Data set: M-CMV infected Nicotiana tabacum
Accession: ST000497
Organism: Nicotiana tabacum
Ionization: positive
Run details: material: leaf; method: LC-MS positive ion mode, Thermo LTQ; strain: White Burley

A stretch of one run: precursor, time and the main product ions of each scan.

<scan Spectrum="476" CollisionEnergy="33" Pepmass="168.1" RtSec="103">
<Mz>151.0 150.2</Mz>
<I>1000 69</I>
</scan>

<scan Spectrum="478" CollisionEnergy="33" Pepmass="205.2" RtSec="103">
<Mz>187.1 186.0 170.0 168.9 149.0 188.1</Mz>
<I>1000 432 342 92 86 62</I>
</scan>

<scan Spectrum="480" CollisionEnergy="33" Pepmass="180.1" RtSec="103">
<Mz>134.0 133.0 163.0 162.2 135.0 131.9 160.9 148.0 146.9</Mz>
<I>1000 908 842 219 196 137 119 76 41</I>
</scan>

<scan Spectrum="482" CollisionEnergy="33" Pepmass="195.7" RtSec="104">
<Mz>164.0 163.1 178.1 177.1 181.6</Mz>
<I>1000 161 84 60 50</I>
</scan>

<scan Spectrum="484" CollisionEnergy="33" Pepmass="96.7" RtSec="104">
<Mz>96.9 95.9</Mz>
<I>1000 609</I>
</scan>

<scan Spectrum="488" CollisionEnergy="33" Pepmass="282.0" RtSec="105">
<Mz>229.0 84.9 264.7 246.9 135.9 102.9 163.0 206.9 263.6 120.0</Mz>
<I>1000 915 376 208 99 94 92 83 62 51</I>
</scan>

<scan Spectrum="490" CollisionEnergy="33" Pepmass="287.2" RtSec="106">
<Mz>268.1 139.9 269.2 128.9 184.9 199.1 147.0 203.0 270.3 201.2 112.0 240.1 241.1 124.9 111.3 223.1 140.8 224.9 101.0 218.1 254.1 251.1 230.0 250.1 226.2</Mz>
<I>1000 927 768 303 262 222 205 181 174 130 126 113 90 77 75 73 69 63 53 50 50 50 47 46 43</I>
</scan>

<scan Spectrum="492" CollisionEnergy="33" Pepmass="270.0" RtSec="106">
<Mz>253.1</Mz>
<I>1000</I>
</scan>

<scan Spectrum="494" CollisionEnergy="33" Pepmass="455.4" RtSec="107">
<Mz>204.2 216.1 186.1 234.1 158.1 169.9 144.1 200.2 167.9 217.2 198.1 173.9 143.1 167.2 205.2 156.1 218.2 172.2 246.1 437.3 189.1 154.2 157.4 187.1 182.1 179.9 435.9</Mz>
<I>1000 976 606 542 337 267 260 216 185 148 135 117 105 104 101 84 66 61 61 58 53 47 47 46 45 45 40</I>
</scan>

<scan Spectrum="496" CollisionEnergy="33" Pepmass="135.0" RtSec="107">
<Mz>88.9 135.0</Mz>
<I>1000 161</I>
</scan>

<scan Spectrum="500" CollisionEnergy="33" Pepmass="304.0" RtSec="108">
<Mz>286.9 199.1 286.2</Mz>
<I>1000 213 123</I>
</scan>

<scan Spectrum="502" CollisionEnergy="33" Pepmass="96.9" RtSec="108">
<Mz>96.9 68.9</Mz>
<I>1000 7</I>
</scan>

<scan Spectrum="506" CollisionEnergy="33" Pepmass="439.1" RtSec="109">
<Mz>220.1 174.1</Mz>
<I>1000 110</I>
</scan>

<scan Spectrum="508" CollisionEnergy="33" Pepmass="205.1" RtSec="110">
<Mz>187.1 186.1 170.1 149.0 169.0 188.0</Mz>
<I>1000 462 288 87 77 75</I>
</scan>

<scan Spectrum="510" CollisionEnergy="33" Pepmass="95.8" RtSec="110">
<Mz>95.9 94.9</Mz>
<I>1000 934</I>
</scan>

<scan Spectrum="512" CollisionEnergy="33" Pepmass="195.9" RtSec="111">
<Mz>163.8 163.1 138.2 181.8 178.0 177.1</Mz>
<I>1000 180 67 62 59 57</I>
</scan>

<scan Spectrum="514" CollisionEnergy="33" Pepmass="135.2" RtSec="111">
<Mz>88.9 135.0</Mz>
<I>1000 175</I>
</scan>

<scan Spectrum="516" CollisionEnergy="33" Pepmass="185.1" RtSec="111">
<Mz>134.0 166.9 168.0 165.9 109.9</Mz>
<I>1000 204 84 63 53</I>
</scan>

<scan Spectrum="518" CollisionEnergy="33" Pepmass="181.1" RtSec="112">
<Mz>134.0 133.0 163.1 135.0 148.9 161.9 131.9 164.1</Mz>
<I>1000 644 417 229 97 69 48 46</I>
</scan>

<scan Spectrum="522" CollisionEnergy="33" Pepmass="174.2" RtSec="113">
<Mz>128.0 126.9 125.9 157.1 156.0</Mz>
<I>1000 633 100 46 42</I>
</scan>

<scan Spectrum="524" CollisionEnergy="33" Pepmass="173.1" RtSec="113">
<Mz>127.0 126.0 128.0 125.1 156.1 155.1</Mz>
<I>1000 621 348 175 52 43</I>
</scan>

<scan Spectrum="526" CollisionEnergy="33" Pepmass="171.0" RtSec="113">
<Mz>124.9 126.0 123.9 154.0</Mz>
<I>1000 329 266 59</I>
</scan>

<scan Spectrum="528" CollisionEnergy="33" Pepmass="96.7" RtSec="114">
<Mz>97.0 95.9</Mz>
<I>1000 586</I>
</scan>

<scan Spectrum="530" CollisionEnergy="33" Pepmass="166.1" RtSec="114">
<Mz>120.0</Mz>
<I>1000</I>
</scan>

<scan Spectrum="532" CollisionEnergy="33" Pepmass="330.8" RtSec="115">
<Mz>166.0 120.1</Mz>
<I>1000 117</I>
</scan>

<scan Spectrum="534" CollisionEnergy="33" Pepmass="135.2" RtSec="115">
<Mz>88.9 135.1</Mz>
<I>1000 220</I>
</scan>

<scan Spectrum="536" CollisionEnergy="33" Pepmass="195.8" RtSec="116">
<Mz>163.9 163.2 177.1 181.8 178.1</Mz>
<I>1000 191 60 47 46</I>
</scan>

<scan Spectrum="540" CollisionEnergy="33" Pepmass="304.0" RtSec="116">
<Mz>287.0 199.1 286.3 285.4 122.0</Mz>
<I>1000 244 166 57 49</I>
</scan>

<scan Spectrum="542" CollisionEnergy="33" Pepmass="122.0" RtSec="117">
<Mz>105.0 121.9</Mz>
<I>1000 264</I>
</scan>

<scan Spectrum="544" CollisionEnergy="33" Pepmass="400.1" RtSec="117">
<Mz>122.0 279.1</Mz>
<I>1000 325</I>
</scan>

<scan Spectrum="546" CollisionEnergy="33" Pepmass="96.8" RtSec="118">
<Mz>96.9 55.0</Mz>
<I>1000 11</I>
</scan>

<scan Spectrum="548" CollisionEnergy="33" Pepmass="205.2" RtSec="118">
<Mz>187.0 186.0 170.1 121.9 168.9 149.0 187.9</Mz>
<I>1000 382 319 194 84 72 67</I>
</scan>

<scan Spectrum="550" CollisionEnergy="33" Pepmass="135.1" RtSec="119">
<Mz>88.9 135.0</Mz>
<I>1000 192</I>
</scan>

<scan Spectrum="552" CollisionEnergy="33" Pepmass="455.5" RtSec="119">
<Mz>204.2 216.1 186.2 158.1 234.1 144.1 170.1 200.2 168.0 198.2 174.0 129.9 156.1 171.4 203.6 205.2 190.1 437.1 412.0 154.0 142.9 316.3 325.2 309.3 341.3 158.9 217.5 436.3 329.6 172.3 218.3 163.4 334.7 293.0 409.2 423.4</Mz>
<I>1000 917 544 430 396 344 299 271 140 127 118 118 115 114 112 110 97 89 85 79 79 72 72 72 68 68 68 66 64 62 62 57 56 55 52 51</I>
</scan>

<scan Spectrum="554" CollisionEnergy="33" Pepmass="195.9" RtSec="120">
<Mz>163.9 163.1 181.7 178.0</Mz>
<I>1000 108 53 52</I>
</scan>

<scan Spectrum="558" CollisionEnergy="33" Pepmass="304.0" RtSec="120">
<Mz>286.9 199.1 286.3</Mz>
<I>1000 193 172</I>
</scan>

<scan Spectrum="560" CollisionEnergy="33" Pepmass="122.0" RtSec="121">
<Mz>104.9 122.0</Mz>
<I>1000 378</I>
</scan>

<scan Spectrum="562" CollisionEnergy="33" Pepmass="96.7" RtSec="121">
<Mz>96.8 69.0 78.9</Mz>
<I>1000 5 3</I>
</scan>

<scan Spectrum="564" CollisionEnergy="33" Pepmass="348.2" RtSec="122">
<Mz>169.0 329.3 331.0 330.3 180.1 313.2</Mz>
<I>1000 537 329 132 83 67</I>
</scan>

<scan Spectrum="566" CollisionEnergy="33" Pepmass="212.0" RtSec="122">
<Mz>195.1 194.2 193.1</Mz>
<I>1000 80 56</I>
</scan>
